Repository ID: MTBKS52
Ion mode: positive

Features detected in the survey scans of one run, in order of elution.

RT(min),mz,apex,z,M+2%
17.74,399.309,2.2e1,-,-
17.74,530.456,2.0e1,-,-
17.74,463.401,1.4e1,-,-
17.74,775.597,1.2e1,-,-
17.75,534.495,5.8e1,-,-
17.75,628.574,5.2e1,-,-
17.75,521.477,3.7e1,-,-
17.75,217.103,2.6e1,-,-
17.75,517.434,2.5e1,-,-
17.75,505.448,2.5e1,-,-
17.75,470.463,1.5e1,-,-
17.76,563.526,5.4e1,-,-
17.76,601.541,5.4e1,-,-
17.76,560.507,5.1e1,-,-
17.76,659.605,4.8e1,-,-
17.76,505.435,2.4e1,-,-
17.77,629.573,5.4e1,-,-
17.77,649.654,4.8e1,-,-
17.77,675.666,4.5e1,-,-
17.77,357.262,3.4e1,-,-
17.77,136.026,1.6e1,-,-
17.77,339.349,1.5e1,-,-
17.77,215.130,1.4e1,-,-
17.77,391.294,1.3e1,-,-
17.77,584.603,4.0e1,-,-
17.77,706.713,4.0e1,-,-
17.77,496.479,3.8e1,-,-
17.77,512.522,3.7e1,-,-
17.77,705.557,3.2e1,-,-
17.77,677.687,3.1e1,-,-
17.77,313.234,2.6e1,-,-
17.77,481.448,1.7e1,-,-
17.77,335.289,1.5e1,-,-
17.82,284.912,5.1e1,-,-
17.82,506.715,2.6e1,-,-
17.83,108.964,3.4e1,-,-
17.83,201.977,3.4e1,-,-
17.83,744.568,1.9e1,-,-
17.83,158.001,3.7e1,-,-
17.83,399.815,3.2e1,-,-
17.84,126.967,4.1e1,-,-
17.85,314.820,1.8e1,-,-
17.86,101.505,8.1e0,-,-
17.87,434.717,2.1e1,-,-
17.87,423.770,1.5e1,-,-
17.88,425.768,5.0e1,-,-
17.88,446.724,2.9e1,-,-
17.88,528.675,1.2e1,-,-
17.88,341.813,5.1e1,-,-
17.88,174.960,4.1e1,-,-
17.89,139.467,1.3e1,-,-
17.90,293.861,4.4e1,-,-
17.90,426.766,1.7e1,-,-
17.92,156.971,5.5e1,-,-
17.92,185.984,3.1e1,-,-
17.93,294.866,3.0e1,-,-
17.93,204.966,1.0e1,-,-
17.93,110.965,9.0e0,-,-
17.94,201.009,5.4e1,-,-
17.94,225.894,1.2e1,-,-
17.94,448.742,1.1e1,-,-
17.94,330.819,1.1e1,-,-
17.94,112.517,9.1e0,-,-
17.94,494.824,3.4e1,-,-
17.94,420.794,2.9e1,-,-
17.94,204.973,8.1e0,-,-
17.95,409.783,1.7e1,-,-
17.95,122.965,1.5e1,-,-
17.95,125.471,1.3e1,-,-
17.96,110.521,4.2e1,-,-
17.96,137.990,3.3e1,-,-
17.96,172.960,3.1e1,-,-
17.96,185.920,1.7e1,-,-
17.96,160.962,1.6e1,-,-
17.96,298.829,8.0e0,-,-
17.97,304.886,4.4e1,-,-
17.97,299.907,4.2e1,-,-
17.97,183.982,2.4e1,-,-
17.97,160.968,1.1e1,-,-
17.97,359.810,1.0e1,-,-
17.98,260.879,3.7e1,-,-
17.98,113.014,1.0e1,-,-
17.98,134.478,9.1e0,-,-
17.99,109.021,1.7e1,-,-
17.99,127.457,1.7e1,-,-
17.99,238.375,1.6e1,-,-
17.99,148.968,1.5e1,-,-
17.99,133.935,9.5e0,-,-
18.00,248.870,1.8e1,-,-
18.00,109.024,1.5e1,-,-
18.00,513.827,1.1e1,-,-
18.00,253.838,8.1e0,-,-
18.00,244.387,8.1e0,-,-
18.01,140.961,2.9e1,-,-
18.01,187.969,1.9e1,-,-
18.01,305.896,1.9e1,-,-
18.01,136.466,1.5e1,-,-
18.01,151.950,1.3e1,-,-
18.01,122.962,7.9e0,-,-
18.02,180.987,1.2e1,-,-
18.02,202.014,8.1e0,-,-
18.03,480.721,3.2e1,-,-
18.03,131.931,1.7e1,-,-
18.03,218.870,1.1e1,-,-
18.03,334.794,1.1e1,-,-
18.03,495.797,8.1e0,-,-
18.04,256.895,3.9e1,-,-
18.04,144.981,2.5e1,-,-
18.04,361.802,1.9e1,-,-
18.04,597.653,1.8e1,-,-
18.05,525.722,2.2e1,-,-
18.05,185.921,1.5e1,-,-
18.05,184.984,2.5e1,-,-
18.05,185.988,2.4e1,-,-
18.05,138.998,1.7e1,-,-
18.05,410.785,1.6e1,-,-
18.05,111.524,1.0e1,-,-
18.06,217.862,1.9e1,-,-
18.06,127.962,9.2e0,-,-
18.07,185.918,1.3e1,-,-
18.07,148.478,1.1e1,-,-
18.07,638.667,8.1e0,-,-
18.08,276.898,3.0e1,-,-
18.08,140.963,2.4e1,-,-
18.08,102.093,1.3e1,-,-
18.08,213.887,1.0e1,-,-
18.09,263.871,4.1e1,-,-
18.09,146.980,1.3e1,-,-
18.09,108.962,1.2e1,-,-
18.09,410.805,1.2e1,-,-
18.10,149.954,2.9e1,-,-
18.10,112.016,2.8e1,-,-
18.10,136.462,1.1e1,-,-
18.10,134.474,7.1e0,-,-
18.10,244.877,2.9e1,-,-
18.10,334.874,7.9e0,-,-
18.11,115.970,5.0e1,-,-
18.11,285.897,1.8e1,-,-
18.11,127.453,1.2e1,-,-
18.12,318.797,3.1e1,-,-
18.12,100.507,2.1e1,-,-
18.12,406.792,2.0e1,-,-
18.12,111.518,7.1e0,-,-
18.13,304.894,3.4e1,-,-
18.13,117.937,2.5e1,-,-
18.14,259.895,4.2e1,-,-
18.14,509.719,2.5e1,-,-
18.15,126.970,2.2e1,-,-
18.15,193.924,1.1e1,-,-
18.15,330.792,6.5e0,-,-
18.16,263.870,4.3e1,-,-
18.16,146.970,2.0e1,-,-
18.16,285.889,1.6e1,-,-
18.16,361.795,1.8e1,-,-
18.16,264.883,1.1e1,-,-
18.17,276.902,2.4e1,-,-
18.17,171.995,2.2e1,-,-
18.18,112.016,1.7e1,-,-
18.18,236.944,1.2e1,-,-
18.18,414.763,7.1e0,-,-
18.19,263.866,4.7e1,-,-
18.19,201.005,2.2e1,-,-
18.20,140.959,2.3e1,-,-
18.20,151.951,7.1e0,-,-
18.21,201.010,2.2e1,-,-
18.21,218.873,1.5e1,-,-
18.21,100.933,7.1e0,-,-
18.21,100.010,6.1e0,-,-
18.21,259.886,3.3e1,-,-
18.21,244.872,2.9e1,-,-
18.21,248.862,1.5e1,-,-
18.21,183.980,1.2e1,-,-
18.21,435.722,1.0e1,-,-
18.21,124.969,7.1e0,-,-
18.22,127.463,1.0e1,-,-
18.22,270.887,8.1e0,-,-
18.22,176.978,7.8e0,-,-
18.23,158.002,1.0e1,-,-
18.24,111.969,5.8e1,-,-
18.24,117.939,2.6e1,-,-
18.24,135.944,1.0e1,-,-
18.24,149.027,8.1e0,-,-
18.25,217.866,2.0e1,-,-
18.25,108.969,1.0e1,-,-
18.26,241.887,2.8e1,-,-
18.26,156.966,1.3e1,-,-
18.27,235.871,1.4e1,-,-
18.27,165.451,7.7e0,-,-
18.27,131.973,1.6e1,-,-
18.29,143.963,4.8e1,-,-
18.29,303.885,1.9e1,-,-
18.29,131.936,8.1e0,-,-
18.29,421.795,7.1e0,-,-
18.29,160.966,6.8e0,-,-
18.29,153.949,6.3e0,-,-
18.30,318.800,2.2e1,-,-
18.31,453.785,1.8e1,-,-
18.32,117.938,4.2e1,-,-
18.32,139.964,4.8e1,-,-
18.32,260.878,1.2e1,-,-
